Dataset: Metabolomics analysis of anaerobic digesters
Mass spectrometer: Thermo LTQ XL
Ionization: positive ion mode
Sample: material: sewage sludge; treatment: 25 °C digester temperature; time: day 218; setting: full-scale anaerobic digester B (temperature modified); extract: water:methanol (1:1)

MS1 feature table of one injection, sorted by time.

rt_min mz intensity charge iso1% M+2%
17.64 163.133 9.1e3 - - -
17.66 165.109 1.9e5 - - -
17.66 242.284 6.2e4 - - -
17.66 164.120 1.0e4 - - -
17.66 150.094 7.8e3 - - -
17.69 140.001 3.9e5 - - -
17.69 217.104 8.5e3 - - -
17.70 165.109 1.8e5 - - -
17.70 164.120 9.8e3 - - -
17.70 117.114 8.4e3 - - -
17.72 164.106 5.5e4 - - -
17.72 391.284 1.4e4 - - -
17.72 83.060 8.7e3 - - -
17.73 164.106 5.4e4 - - -
17.73 200.018 1.7e4 - - -
17.73 286.106 1.3e4 - - -
17.73 273.167 8.0e3 - - -
17.75 146.093 2.2e4 - - -
17.76 358.368 9.8e3 - - -
17.76 391.224 8.0e3 - - -
17.78 207.159 9.8e3 - - -
17.79 171.149 5.8e4 - - -
17.79 218.996 1.4e4 - - -
17.79 194.534 1.1e4 - - -
17.79 168.122 9.2e3 - - -
17.79 464.305 9.1e3 - - -
17.81 164.116 1.7e4 - - -
17.81 98.975 1.4e4 - - -
17.81 240.015 1.2e4 - - -
17.81 180.950 9.1e3 - - -
17.82 183.047 2.0e4 - - -
17.82 213.934 1.4e4 - - -
17.82 204.141 1.2e4 - - -
17.82 100.112 8.1e3 - - -
17.84 286.119 2.3e4 - - -
17.84 87.091 1.7e4 - - -
17.84 143.994 7.9e3 - - -
17.85 325.073 2.2e4 - - -
17.85 289.113 8.3e3 - - -
17.87 81.987 4.1e4 - - -
17.87 164.120 1.1e4 - - -
17.88 170.128 1.8e4 - - -
17.88 98.975 1.4e4 - - -
17.88 166.113 1.3e4 - - -
17.88 414.953 1.1e4 - - -
17.90 74.096 1.3e5 - - -
17.90 117.113 1.6e4 - - -
17.90 158.985 1.4e4 - - -
17.90 330.336 1.0e4 - - -
17.90 474.974 9.8e3 - - -
17.91 140.001 4.0e5 - - -
17.91 180.987 9.2e3 - - -
17.92 414.321 2.1e4 - - -
17.92 105.042 1.9e4 - - -
17.92 262.981 1.1e4 - - -
17.92 326.068 1.0e4 - - -
17.92 200.042 7.5e3 - - -
17.94 112.896 1.9e4 - - -
17.94 325.073 1.7e4 - - -
17.94 267.172 1.0e4 - - -
17.94 420.280 9.1e3 - - -
17.95 164.115 2.2e4 - - -
17.97 96.921 1.7e4 - - -
17.97 131.162 1.2e4 - - -
17.97 524.305 9.0e3 - - -
17.98 192.141 5.5e4 - - -
17.98 104.992 3.0e4 - - -
17.98 268.102 1.2e4 - - -
17.98 158.985 1.1e4 - - -
18.00 101.071 5.6e4 - - -
18.00 199.001 1.2e4 - - -
18.01 81.987 3.3e4 - - -
18.01 153.089 7.6e3 - - -
18.03 83.060 8.0e3 - - -
18.04 60.057 9.2e3 - - -
18.06 140.001 3.9e5 - - -
18.07 164.106 4.7e4 - - -
18.07 200.028 1.1e4 - - -
18.09 242.087 1.3e4 - - -
18.09 168.122 1.1e4 - - -
18.10 114.091 2.2e4 - - -
18.10 98.975 1.7e4 - - -
18.10 82.970 1.4e4 - - -
18.10 199.180 1.1e4 - - -
18.10 286.106 1.1e4 - - -
18.10 267.172 9.2e3 - - -
18.12 217.050 1.4e4 - - -
18.13 164.098 9.6e3 - - -
18.15 104.107 1.4e4 - - -
18.15 139.990 9.1e3 - - -
18.16 165.109 1.9e5 1 6 -
18.16 158.996 1.5e5 - - -
18.16 302.305 1.0e4 - - -
18.16 114.892 9.9e3 - - -
18.16 146.099 7.6e3 - - -
18.18 140.002 3.2e5 - - -
18.18 81.988 3.8e4 - - -
18.18 455.347 1.8e4 - - -
18.18 567.328 1.7e4 - - -
18.18 60.057 1.2e4 - - -
18.18 193.143 1.1e4 - - -
18.18 66.148 1.0e4 - - -
18.19 74.096 1.1e5 - - -
18.21 207.159 1.0e4 - - -
18.21 330.336 9.2e3 - - -
18.22 98.975 1.3e4 - - -
18.24 286.119 2.5e4 - - -
18.24 146.093 1.7e4 - - -
18.24 141.005 1.2e4 - - -
18.24 325.068 9.2e3 - - -
18.24 219.037 8.8e3 - - -
18.24 309.098 8.2e3 - - -
18.25 77.071 2.1e4 - - -
18.25 414.953 1.2e4 - - -
18.27 326.066 1.6e4 - - -
18.27 158.985 1.3e4 - - -
18.27 464.304 9.1e3 - - -
18.27 321.957 8.4e3 - - -
18.28 164.107 5.2e4 - - -
18.28 114.892 1.2e4 - - -
18.28 165.050 7.6e3 - - -
18.30 83.060 9.1e3 - - -
18.30 268.103 9.1e3 - - -
18.31 165.109 1.7e5 - - -
18.31 164.080 1.3e4 - - -
18.31 302.305 9.7e3 - - -
18.31 306.263 9.6e3 - - -
18.33 164.140 1.1e4 - - -
18.36 112.896 1.8e4 - - -
18.36 60.045 1.1e4 - - -
18.36 298.994 9.0e3 - - -
18.37 140.002 3.8e5 - - -
18.37 546.399 9.9e3 - - -
18.37 153.090 8.9e3 - - -
18.37 305.157 8.5e3 - - -
18.37 255.989 7.4e3 - - -
18.39 267.172 8.9e3 - - -
18.39 164.123 8.0e3 - - -
18.40 104.992 2.9e4 - - -
18.40 288.117 1.2e4 - - -
18.42 164.099 1.0e4 - - -
18.43 98.975 1.8e4 - - -
18.43 146.099 1.2e4 - - -
18.45 480.279 8.5e3 - - -
18.45 139.990 7.4e3 - - -
18.46 200.019 1.9e4 - - -
18.46 79.990 1.1e4 - - -
18.46 411.321 1.0e4 - - -
18.49 196.952 1.2e5 - - -
18.49 59.059 3.5e4 - - -
18.49 117.113 1.6e4 - - -
18.49 274.274 1.0e4 - - -
18.49 200.042 9.5e3 - - -
18.49 406.203 8.6e3 - - -
18.51 435.251 1.8e4 - - -
18.52 140.001 2.8e5 - - -
18.52 256.952 1.1e4 - - -
18.52 202.019 8.0e3 - - -
18.55 287.117 8.9e4 - - -
18.55 98.975 1.2e4 - - -
18.55 286.106 1.2e4 - - -
18.57 158.985 1.4e4 - - -
18.57 158.987 8.3e3 - - -
18.57 65.019 7.7e3 - - -
18.57 464.305 7.4e3 - - -
18.58 182.031 1.2e4 - - -
18.60 164.106 3.5e4 - - -
18.60 164.120 1.2e4 - - -
18.60 87.091 1.1e4 - - -
18.63 140.001 3.6e5 - - -
18.63 181.028 3.0e5 - - -
18.63 98.975 1.1e4 - - -
18.63 104.107 7.7e3 - - -
18.66 81.987 4.1e4 - - -
18.66 114.091 1.7e4 - - -
18.66 546.398 7.5e3 - - -
18.67 261.130 9.1e3 - - -
18.67 330.336 7.5e3 - - -
18.69 268.103 1.3e4 - - -
18.69 83.060 9.7e3 - - -
18.69 420.280 9.3e3 - - -
18.69 69.044 8.5e3 - - -
18.69 180.994 7.7e3 - - -
18.70 140.001 3.2e5 - - -
18.70 153.090 7.8e3 - - -
18.72 372.347 9.6e3 - - -
18.72 241.528 8.0e3 - - -
18.73 144.982 3.4e4 - - -
18.73 105.042 1.9e4 - - -
18.73 146.094 1.7e4 - - -
18.73 302.305 8.4e3 - - -
18.73 480.279 8.4e3 - - -
18.75 219.017 1.2e5 - - -
18.75 287.116 9.3e4 - - -
18.75 124.095 1.6e4 - - -
18.75 204.141 1.1e4 - - -
18.76 114.893 1.1e4 - - -
18.79 200.026 2.9e4 - - -
18.79 59.061 1.6e4 - - -
18.79 200.019 1.5e4 - - -
18.79 286.106 1.5e4 - - -
18.81 118.086 3.1e4 - - -
18.81 105.042 1.6e4 - - -
18.81 98.975 1.3e4 - - -
18.81 141.005 1.3e4 - - -
18.81 166.112 1.1e4 - - -
18.81 60.045 9.5e3 - - -
18.82 146.099 9.3e3 - - -
18.82 406.201 8.7e3 - - -
18.84 455.348 1.6e4 - - -
18.84 158.986 1.0e4 - - -
18.84 124.086 1.0e4 - - -
18.85 256.939 8.2e3 - - -
18.86 140.001 3.1e5 - - -
18.88 243.287 1.0e4 - - -
18.88 198.950 8.7e3 - - -
18.88 306.263 7.8e3 - - -
18.89 181.028 3.3e5 - - -
18.89 98.975 1.5e4 - - -
18.89 183.047 1.2e4 - - -
18.89 213.934 1.2e4 - - -
18.89 212.086 9.5e3 - - -
18.89 309.098 8.2e3 - - -
18.91 158.996 1.0e5 - - -
18.91 326.067 1.3e4 - - -
18.91 80.993 1.2e4 - - -
18.91 480.279 9.4e3 - - -
18.91 193.142 7.5e3 - - -
18.93 114.091 1.3e4 - - -
18.93 391.284 1.2e4 - - -
18.93 288.117 1.1e4 - - -
18.93 415.324 8.1e3 - - -
18.93 411.321 7.6e3 - - -
18.94 104.992 1.9e4 - - -
18.94 164.099 1.1e4 - - -
18.95 81.987 3.3e4 - - -
18.97 77.071 1.9e4 - - -
18.97 81.044 7.6e3 - - -
19.00 98.975 2.1e4 - - -
19.00 330.336 8.7e3 - - -
19.00 207.159 8.6e3 - - -
19.01 96.921 1.4e4 - - -
19.01 256.939 1.3e4 - - -
19.01 306.263 1.1e4 - - -
19.01 194.529 7.9e3 - - -
19.03 104.992 1.9e4 - - -
19.03 286.108 1.6e4 - - -
19.03 286.121 1.5e4 - - -
19.03 79.990 1.1e4 - - -
19.04 112.896 2.0e4 - - -
19.04 406.202 7.8e3 - - -
19.06 165.109 2.2e5 - - -
19.06 164.140 1.2e4 - - -
19.06 200.029 1.1e4 - - -
19.06 87.091 8.9e3 - - -
19.06 100.112 7.6e3 - - -
19.07 546.398 8.9e3 - - -
19.10 200.026 2.2e4 - - -
19.10 164.079 1.4e4 - - -
19.12 325.072 1.8e4 - - -
19.12 164.099 1.2e4 - - -
19.12 262.981 1.0e4 - - -
19.12 378.322 8.6e3 - - -
19.12 168.122 8.2e3 - - -
19.13 146.980 1.8e4 - - -
19.13 268.103 1.2e4 - - -
19.13 83.060 1.2e4 - - -
19.13 289.113 8.6e3 - - -
19.15 74.096 1.4e5 - - -
19.15 268.097 2.0e4 - - -
19.15 198.950 7.8e3 - - -
19.16 287.116 9.4e4 - - -
19.16 112.895 2.2e4 - - -
19.16 60.045 9.8e3 - - -
19.16 193.143 8.0e3 - - -
19.18 286.121 1.2e4 - - -
19.18 109.076 7.9e3 - - -
19.18 123.093 7.8e3 - - -
19.19 164.114 4.8e4 - - -
19.19 286.108 1.6e4 - - -
19.19 96.921 1.2e4 - - -
19.21 305.156 7.9e3 - - -
19.22 200.019 1.3e4 - - -
19.22 181.979 7.9e3 - - -
19.24 358.367 1.2e4 - - -
19.24 480.279 8.9e3 - - -
19.25 218.996 1.5e4 - - -
19.25 81.044 9.0e3 - - -
19.27 140.001 2.6e5 - - -
19.27 158.996 7.5e4 - - -
19.27 164.118 1.8e4 - - -
19.27 459.350 9.0e3 - - -
19.27 195.122 8.3e3 - - -
19.28 114.091 1.4e4 - - -
19.28 183.047 1.2e4 - - -
19.30 155.154 9.0e3 - - -
19.30 167.110 8.5e3 - - -
19.31 164.124 9.8e3 - - -
19.33 306.263 8.7e3 - - -
19.34 267.172 9.8e3 - - -
19.34 200.042 7.7e3 - - -
19.37 165.109 2.2e5 - - -
19.37 117.113 7.8e3 - - -
19.37 420.279 7.6e3 - - -
19.39 164.106 4.9e4 - - -
19.39 146.093 1.5e4 - - -
19.40 74.096 1.1e5 - - -
19.40 105.042 1.9e4 - - -
19.42 325.072 1.9e4 - - -
19.43 81.987 2.7e4 - - -
19.43 104.992 2.1e4 - - -
19.45 567.328 1.1e4 - - -
19.48 325.073 1.6e4 - - -
19.48 199.180 1.0e4 - - -
19.49 59.073 1.0e4 - - -
19.49 164.121 1.0e4 - - -
19.49 241.528 8.3e3 - - -
19.49 198.950 8.1e3 - - -
19.51 164.106 7.0e4 - - -
19.51 241.049 1.8e4 - - -
19.51 81.044 8.0e3 - - -
19.51 372.347 7.4e3 - - -
19.52 96.921 1.1e4 - - -
19.52 268.102 9.8e3 - - -
19.52 200.028 7.6e3 - - -
19.54 165.109 2.1e5 - - -
19.54 146.094 2.8e4 - - -
19.54 200.018 1.2e4 - - -
19.55 287.116 9.2e4 - - -
19.55 98.975 1.1e4 - - -
19.55 398.002 9.1e3 - - -
19.57 140.001 2.5e5 - - -
19.57 164.113 5.8e4 - - -
19.57 243.287 8.9e3 - - -
19.57 306.263 8.4e3 - - -
19.57 184.045 8.2e3 - - -
19.58 158.985 8.5e3 - - -
19.60 326.067 1.2e4 - - -
19.60 458.349 1.2e4 - - -
19.61 165.109 2.1e5 1 6 -
19.61 98.975 1.3e4 - - -
19.61 141.005 9.7e3 - - -
19.63 81.987 2.5e4 - - -
19.63 207.159 1.0e4 - - -
19.64 164.107 5.4e4 - - -
19.69 222.005 1.9e4 - - -
19.69 309.098 8.3e3 - - -
19.69 83.060 7.5e3 - - -
19.70 158.012 5.2e4 - - -
19.70 117.113 1.3e4 - - -
19.70 567.327 8.7e3 - - -
19.70 153.090 7.4e3 - - -
19.72 364.091 2.1e4 - - -
19.72 87.091 7.8e3 - - -
19.73 288.117 1.3e4 - - -
19.73 372.347 7.5e3 - - -
19.75 325.072 1.8e4 - - -
19.75 146.099 1.2e4 - - -
19.76 104.992 1.3e4 - - -
19.76 411.321 1.0e4 - - -
19.76 155.154 8.2e3 - - -
19.78 105.042 1.7e4 - - -
19.79 165.109 2.3e5 - - -
19.81 164.106 5.2e4 - - -
19.81 146.094 1.4e4 - - -
19.81 302.305 1.2e4 - - -
19.81 138.938 1.2e4 - - -
19.81 96.921 1.2e4 - - -
19.81 546.399 9.3e3 - - -
19.81 185.021 8.9e3 - - -
19.81 286.122 8.7e3 - - -
19.82 112.895 2.3e4 - - -
19.82 204.141 1.2e4 - - -
19.84 182.031 1.4e4 - - -
19.84 286.107 1.3e4 - - -
19.84 306.263 8.5e3 - - -
19.85 164.107 5.9e4 - - -
19.85 164.140 1.6e4 - - -
19.85 326.066 1.6e4 - - -
19.85 164.079 1.4e4 - - -
19.87 200.026 1.5e4 - - -
19.88 200.019 1.1e4 - - -
19.88 398.001 9.7e3 - - -
19.90 268.099 1.5e4 - - -
19.90 98.975 1.4e4 - - -
19.90 286.108 1.2e4 - - -
19.90 60.057 1.1e4 - - -
19.90 164.122 8.7e3 - - -
19.91 267.171 9.6e3 - - -
19.91 217.049 8.7e3 - - -
19.91 212.086 8.4e3 - - -
19.93 193.143 8.6e3 - - -
19.93 305.156 8.0e3 - - -
19.93 261.130 7.5e3 - - -
19.94 104.992 1.7e4 - - -
19.94 104.107 1.0e4 - - -
19.96 64.015 4.2e5 - - -
19.96 130.158 1.0e5 - - -
19.97 165.109 2.4e5 - - -
19.97 56.049 8.0e3 - - -
